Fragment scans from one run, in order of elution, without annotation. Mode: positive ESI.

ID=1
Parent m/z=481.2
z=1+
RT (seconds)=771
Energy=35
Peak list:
[440.0] 100
[463.6] 29
[434.8] 23
[463.0] 18
[371.8] 16
[445.9] 16
[457.8] 12
[466.0] 12
[390.7] 9
[456.8] 8
[445.1] 7
[442.5] 7
[318.9] 6
[437.8] 6

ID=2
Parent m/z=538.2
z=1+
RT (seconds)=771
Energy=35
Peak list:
[520.8] 100
[492.0] 99
[523.5] 84
[519.7] 60
[506.2] 55
[373.1] 51
[470.3] 48
[380.3] 46
[494.7] 42
[504.2] 42
[509.2] 37
[424.8] 37
[428.1] 35
[284.4] 25
[518.6] 25
[455.9] 22
[394.0] 21
[282.2] 20
[416.9] 18
[448.2] 16
[449.6] 15
[404.7] 14
[425.6] 13
[308.1] 13
[195.0] 12
[491.1] 12
[502.0] 12
[420.4] 11

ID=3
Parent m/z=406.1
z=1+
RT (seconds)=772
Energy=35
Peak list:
[364.8] 100
[382.9] 20
[391.0] 14
[362.9] 14
[316.4] 12
[390.1] 10
[317.0] 8
[360.2] 7
[333.0] 6
[377.8] 5
[369.9] 4
[406.3] 4

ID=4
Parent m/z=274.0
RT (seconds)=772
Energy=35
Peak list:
[256.2] 100
[255.2] 76
[246.1] 60
[233.0] 56
[217.2] 46
[203.2] 38
[230.0] 33
[201.1] 32
[248.1] 30
[231.0] 27
[189.2] 25
[264.7] 21
[229.0] 18
[177.8] 16
[210.2] 16
[163.4] 15
[251.2] 14
[246.9] 14
[232.0] 14
[175.2] 13
[228.2] 13
[244.2] 13
[199.2] 11
[214.2] 11
[253.3] 11
[201.9] 10
[218.0] 10
[234.1] 10

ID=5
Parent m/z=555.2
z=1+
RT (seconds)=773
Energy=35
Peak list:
[372.0] 100
[371.0] 58
[539.5] 20
[537.3] 16
[356.1] 15
[508.5] 14
[536.6] 11
[519.3] 10
[355.0] 9
[513.7] 9
[408.7] 9
[499.8] 8
[490.4] 7
[526.9] 7
[452.4] 5
[504.0] 5
[520.1] 5
[493.6] 5
[252.2] 4
[453.2] 4

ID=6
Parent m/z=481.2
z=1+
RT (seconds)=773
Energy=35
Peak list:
[440.0] 100
[463.7] 41
[462.9] 27
[445.9] 25
[434.8] 23
[439.4] 15
[457.3] 13
[371.6] 12
[367.2] 7
[435.8] 6
[445.0] 4
[406.8] 4

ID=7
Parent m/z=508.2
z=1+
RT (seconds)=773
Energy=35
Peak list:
[444.9] 100
[370.9] 74
[462.5] 56
[297.0] 41
[223.0] 30
[281.1] 16
[149.1] 10
[166.8] 9
[207.0] 8
[461.7] 8
[429.0] 6
[355.0] 4
[362.9] 4

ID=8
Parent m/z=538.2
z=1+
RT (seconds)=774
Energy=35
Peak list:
[470.1] 100
[520.5] 96
[283.0] 83
[522.5] 73
[446.3] 72
[312.0] 61
[509.8] 59
[519.6] 57
[491.9] 45
[514.3] 41
[232.4] 40
[281.1] 36
[424.9] 31
[528.7] 28
[497.0] 28
[501.8] 27
[393.9] 23
[445.3] 22
[391.9] 21
[397.4] 21
[384.0] 20
[254.5] 20
[309.2] 19
[506.0] 19
[510.4] 19
[481.8] 19
[521.5] 19
[458.0] 18

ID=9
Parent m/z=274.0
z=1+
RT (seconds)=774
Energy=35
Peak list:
[256.2] 100
[246.0] 98
[233.0] 95
[255.3] 69
[231.0] 63
[262.9] 42
[248.1] 38
[246.9] 38
[217.2] 37
[210.1] 35
[249.1] 32
[229.8] 32
[201.0] 31
[149.4] 31
[135.2] 26
[257.2] 23
[203.1] 22
[272.1] 21
[258.9] 21
[189.3] 20
[204.8] 15
[213.3] 14
[233.8] 14
[199.2] 14
[163.1] 13
[215.1] 13
[95.1] 12
[136.4] 12

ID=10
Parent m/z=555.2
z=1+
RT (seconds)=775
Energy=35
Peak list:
[371.9] 100
[371.0] 51
[537.5] 21
[542.8] 17
[536.6] 15
[548.5] 14
[508.9] 14
[513.7] 13
[355.2] 11
[520.0] 11
[356.1] 10
[538.4] 8
[519.3] 7
[539.8] 7
[408.8] 7
[526.6] 6
[449.1] 5
[482.8] 5
[341.1] 5
[481.8] 4

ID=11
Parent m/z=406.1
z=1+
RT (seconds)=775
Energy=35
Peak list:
[364.9] 100
[316.9] 48
[382.6] 41
[305.3] 12
[368.0] 11
[387.8] 10
[361.4] 10
[390.7] 9
[332.8] 9
[325.7] 9
[315.9] 8
[362.8] 8
[365.7] 8
[359.8] 7
[328.6] 7
[348.0] 7
[402.8] 6
[252.4] 6
[341.1] 5
[393.2] 5

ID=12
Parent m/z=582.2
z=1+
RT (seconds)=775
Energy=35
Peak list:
[371.0] 100
[355.0] 29
[518.8] 11
[223.1] 5
[281.2] 5
[267.1] 4

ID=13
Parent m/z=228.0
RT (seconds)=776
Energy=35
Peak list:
[187.0] 100
[210.1] 11
[209.1] 6
[88.1] 5
[205.1] 4

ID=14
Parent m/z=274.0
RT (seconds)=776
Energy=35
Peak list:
[256.1] 100
[246.1] 90
[233.0] 58
[232.3] 47
[255.2] 41
[231.0] 31
[248.1] 27
[230.0] 27
[228.0] 25
[203.2] 21
[201.7] 20
[266.0] 20
[163.1] 19
[149.1] 18
[251.0] 17
[217.0] 17
[264.5] 17
[234.0] 17
[257.1] 16
[218.1] 15
[204.1] 11
[191.3] 10
[207.7] 8
[246.9] 8
[95.2] 8
[210.2] 8
[257.8] 8
[253.1] 8

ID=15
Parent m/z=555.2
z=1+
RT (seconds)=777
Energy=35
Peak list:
[372.0] 100
[371.0] 53
[537.0] 28
[519.5] 23
[356.1] 17
[534.3] 16
[355.1] 11
[539.6] 11
[520.2] 9
[423.2] 8
[408.9] 8
[508.7] 8
[518.8] 8
[542.7] 7
[548.6] 6
[284.8] 5
[531.9] 5
[509.4] 5
[498.4] 4
[445.9] 4

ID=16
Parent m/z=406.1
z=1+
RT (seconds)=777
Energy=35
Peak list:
[364.8] 100
[317.0] 37
[388.0] 18
[392.0] 17
[350.1] 15
[362.8] 13
[334.0] 13
[360.3] 12
[194.2] 12
[238.3] 11
[398.5] 11
[335.0] 8
[397.3] 7
[405.8] 7
[381.9] 6
[377.4] 6
[274.2] 5
[309.0] 4
[382.5] 4
[378.1] 4

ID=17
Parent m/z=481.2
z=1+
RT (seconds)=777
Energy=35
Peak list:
[439.8] 100
[463.1] 23
[434.9] 22
[463.9] 18
[445.8] 15
[436.1] 10
[318.9] 9
[456.9] 9
[458.0] 5
[445.0] 5
[390.7] 5
[478.8] 5
[452.6] 5

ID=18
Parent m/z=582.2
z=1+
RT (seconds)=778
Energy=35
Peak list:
[370.9] 100
[355.0] 28
[518.8] 10
[266.9] 5
[223.0] 5

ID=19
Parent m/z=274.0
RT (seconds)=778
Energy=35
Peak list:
[255.3] 100
[246.0] 86
[233.0] 84
[256.2] 65
[217.1] 36
[161.1] 27
[218.1] 27
[231.0] 26
[229.8] 25
[259.5] 23
[246.9] 22
[228.0] 22
[250.8] 22
[234.1] 19
[148.3] 18
[149.2] 17
[163.0] 15
[243.9] 15
[201.2] 13
[199.1] 11
[262.3] 11
[203.1] 10
[131.1] 10
[258.9] 10
[135.2] 10
[219.0] 9
[189.3] 9
[150.2] 9

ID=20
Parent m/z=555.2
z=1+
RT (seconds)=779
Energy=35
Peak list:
[372.0] 100
[370.9] 48
[519.8] 18
[356.1] 17
[536.8] 17
[508.7] 14
[510.0] 11
[497.3] 10
[512.0] 9
[408.8] 9
[537.6] 8
[355.3] 8
[539.8] 7
[531.5] 6
[526.1] 6
[499.5] 5
[517.1] 5
[268.1] 5
[542.1] 5
[511.0] 4

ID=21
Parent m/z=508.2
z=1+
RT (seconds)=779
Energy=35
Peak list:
[444.9] 100
[371.0] 74
[462.6] 67
[297.0] 51
[223.2] 31
[207.1] 13
[355.1] 13
[281.1] 12
[149.0] 8
[362.8] 8
[461.4] 8
[166.8] 8

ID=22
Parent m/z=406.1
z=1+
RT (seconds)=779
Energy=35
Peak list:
[364.9] 100
[382.2] 24
[317.0] 19
[382.9] 15
[390.9] 15
[369.8] 13
[378.6] 10
[389.9] 9
[360.2] 9
[385.6] 7
[377.4] 6
[352.8] 5
[381.0] 4

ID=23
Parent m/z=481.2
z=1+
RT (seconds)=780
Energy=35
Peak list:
[439.8] 100
[446.0] 28
[463.7] 27
[463.1] 25
[457.8] 10
[434.8] 10
[466.1] 7
[371.1] 6
[465.0] 6
[318.8] 5
[452.9] 5
[372.4] 5
[456.3] 4

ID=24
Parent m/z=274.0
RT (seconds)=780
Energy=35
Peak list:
[256.3] 100
[255.4] 87
[246.0] 86
[246.9] 67
[233.0] 61
[217.2] 56
[231.0] 54
[201.2] 37
[177.0] 36
[230.0] 35
[149.2] 34
[199.1] 33
[232.3] 31
[175.3] 27
[218.8] 27
[218.0] 25
[250.3] 25
[164.3] 24
[253.2] 24
[203.3] 23
[247.9] 23
[251.0] 22
[259.1] 19
[271.9] 18
[262.7] 17
[135.1] 16
[171.3] 16
[249.3] 15

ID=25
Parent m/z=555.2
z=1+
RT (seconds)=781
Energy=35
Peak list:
[372.1] 100
[371.0] 57
[519.9] 30
[537.5] 23
[356.2] 19
[539.9] 19
[536.6] 18
[542.8] 11
[355.0] 11
[223.1] 9
[395.3] 7
[547.9] 7
[534.7] 6
[535.3] 6
[509.8] 6
[409.0] 6
[470.0] 5
[519.1] 4

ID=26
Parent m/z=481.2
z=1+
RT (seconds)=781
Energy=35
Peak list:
[439.9] 100
[463.5] 52
[457.5] 15
[434.8] 13
[446.1] 11
[435.7] 10
[465.9] 9
[443.1] 8
[318.9] 7
[462.1] 7
[407.8] 7
[467.4] 5
[438.1] 5
[371.5] 4
[422.1] 4
[469.5] 4

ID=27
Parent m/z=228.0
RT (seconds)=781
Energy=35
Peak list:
[186.9] 100

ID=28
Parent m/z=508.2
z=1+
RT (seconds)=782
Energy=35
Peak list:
[444.9] 100
[370.9] 80
[462.6] 44
[296.9] 39
[223.1] 33
[281.1] 14
[462.0] 12
[149.0] 11
[166.8] 9
[355.2] 7
[362.8] 5
[207.1] 5
[428.9] 5

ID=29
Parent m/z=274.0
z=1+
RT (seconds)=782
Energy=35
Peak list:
[255.2] 100
[245.8] 62
[256.2] 62
[229.9] 58
[232.9] 53
[202.2] 45
[203.3] 36
[217.2] 35
[231.9] 30
[201.1] 28
[264.8] 25
[247.0] 20
[229.2] 20
[163.1] 20
[135.2] 18
[215.0] 13
[121.1] 13
[251.0] 13
[265.8] 12
[177.1] 12
[258.3] 11
[227.3] 11
[230.9] 10
[248.1] 10
[256.9] 10
[272.2] 10
[147.5] 10
[176.0] 9

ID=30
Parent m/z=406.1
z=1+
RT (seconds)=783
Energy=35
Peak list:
[364.8] 100
[382.7] 29
[316.8] 16
[362.6] 16
[390.9] 12
[391.9] 9
[333.7] 7
[378.1] 7
[361.9] 7
[279.8] 7
[366.5] 6
[315.8] 4

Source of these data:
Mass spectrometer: LTQ-FT (Thermo Fisher Scientific)
Run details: a blank or control run
Study: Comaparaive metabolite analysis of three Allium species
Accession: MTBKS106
